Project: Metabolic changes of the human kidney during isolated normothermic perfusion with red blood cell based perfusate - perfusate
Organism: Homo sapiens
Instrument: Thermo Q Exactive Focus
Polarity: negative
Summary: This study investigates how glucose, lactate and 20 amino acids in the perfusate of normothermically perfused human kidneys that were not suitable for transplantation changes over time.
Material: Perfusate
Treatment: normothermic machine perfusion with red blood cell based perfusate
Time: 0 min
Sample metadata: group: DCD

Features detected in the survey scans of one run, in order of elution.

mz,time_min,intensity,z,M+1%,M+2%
118.927,2.29,4.7e4,-,-,-
183.934,2.29,3.5e4,-,-,-
116.080,2.30,4.9e4,-,-,-
204.976,2.32,7.0e4,-,-,-
229.020,2.32,5.7e4,-,-,-
168.999,2.32,1.3e5,-,-,-
206.973,2.33,3.1e4,-,-,-
143.155,2.37,4.2e4,-,-,-
136.863,2.38,1.6e5,-,-,-
197.031,2.38,3.3e4,-,-,-
143.063,2.43,4.6e4,-,-,-
143.154,2.44,4.6e4,-,-,-
135.045,2.69,4.1e4,-,-,-
151.061,2.85,1.5e5,-,-,-
88.012,2.89,3.6e4,-,-,-
216.961,2.90,5.6e4,-,-,-
132.954,2.91,1.3e5,-,-,-
118.001,2.91,1.3e5,-,-,-
257.939,2.93,1.7e5,-,-,-
230.990,2.95,9.6e4,-,-,-
239.021,2.95,3.5e4,-,-,-
281.036,2.97,1.3e5,-,-,-
248.080,2.98,3.8e4,-,-,-
243.062,3.00,5.5e4,-,-,-
232.987,3.00,3.8e4,-,-,-
124.991,3.02,3.3e4,-,-,-
131.071,3.02,1.2e5,-,-,-
272.063,3.10,7.2e4,-,-,-
259.936,3.11,5.3e4,-,-,-
122.033,3.12,3.5e4,-,-,-
87.045,3.20,1.4e5,-,-,-
236.096,3.21,3.8e4,-,-,-
92.025,3.22,3.2e4,-,-,-
172.011,3.26,3.5e4,-,-,-
836.670,3.27,3.5e4,-,-,-
173.005,3.27,2.0e5,-,-,-
331.918,3.27,1.1e5,-,-,-
200.931,3.27,9.6e4,-,-,-
200.951,3.27,3.9e4,-,-,-
224.007,3.30,7.6e4,-,-,-
409.986,3.30,5.1e4,-,-,-
280.938,3.31,5.9e4,-,-,-
498.325,3.31,4.3e4,-,-,-
838.998,3.32,3.5e4,-,-,-
303.979,3.33,9.3e4,-,-,-
250.976,3.33,9.1e4,-,-,-
169.007,3.33,7.6e4,-,-,-
499.656,3.33,5.9e4,-,-,-
407.989,3.33,4.1e4,-,-,-
461.990,3.33,3.7e4,-,-,-
180.947,3.33,3.3e4,-,-,-
498.990,3.34,5.3e4,-,-,-
695.331,3.34,3.1e4,-,-,-
127.943,3.34,2.0e5,-,-,-
91.967,3.34,1.5e5,-,-,-
305.976,3.35,5.0e4,-,-,-
944.003,3.35,3.4e4,-,-,-
462.989,3.36,1.5e5,-,-,-
312.908,3.36,1.3e5,-,-,-
248.979,3.36,1.3e5,-,-,-
94.990,3.36,1.2e5,-,-,-
330.481,3.36,9.7e4,-,-,-
460.992,3.36,9.7e4,-,-,-
327.485,3.36,5.3e4,-,-,-
357.981,3.36,4.0e4,-,-,-
458.995,3.36,3.5e4,-,-,-
96.988,3.36,3.4e4,-,-,-
99.926,3.36,3.2e4,-,-,-
328.484,3.36,1.1e5,-,-,-
464.986,3.36,1.0e5,-,-,-
299.985,3.36,4.9e4,-,-,-
466.984,3.36,4.3e4,-,-,-
226.004,3.36,3.7e4,-,-,-
331.479,3.37,6.3e4,-,-,-
836.004,3.37,4.6e4,-,-,-
411.983,3.37,3.4e4,-,-,-
353.987,3.37,3.2e4,-,-,-
694.665,3.37,3.1e4,-,-,-
695.996,3.37,3.1e4,-,-,-
197.958,3.37,1.2e5,-,-,-
291.209,3.37,4.4e4,-,-,-
332.478,3.37,3.0e4,-,-,-
837.336,3.38,4.3e4,-,-,-
517.989,3.38,3.9e4,-,-,-
311.912,3.38,3.6e4,-,-,-
199.970,3.39,1.7e5,-,-,-
110.917,3.39,1.0e5,-,-,-
319.240,3.39,3.9e4,-,-,-
356.982,3.39,8.2e4,-,-,-
838.001,3.39,6.3e4,-,-,-
222.010,3.39,6.2e4,-,-,-
258.921,3.41,6.8e4,-,-,-
332.915,3.41,1.8e5,-,-,-
313.908,3.41,3.4e4,-,-,-
252.973,3.41,3.2e4,-,-,-
276.931,3.42,1.1e5,-,-,-
329.922,3.42,1.1e5,-,-,-
463.987,3.42,4.2e4,-,-,-
434.893,3.42,3.6e4,-,-,-
838.666,3.42,3.4e4,-,-,-
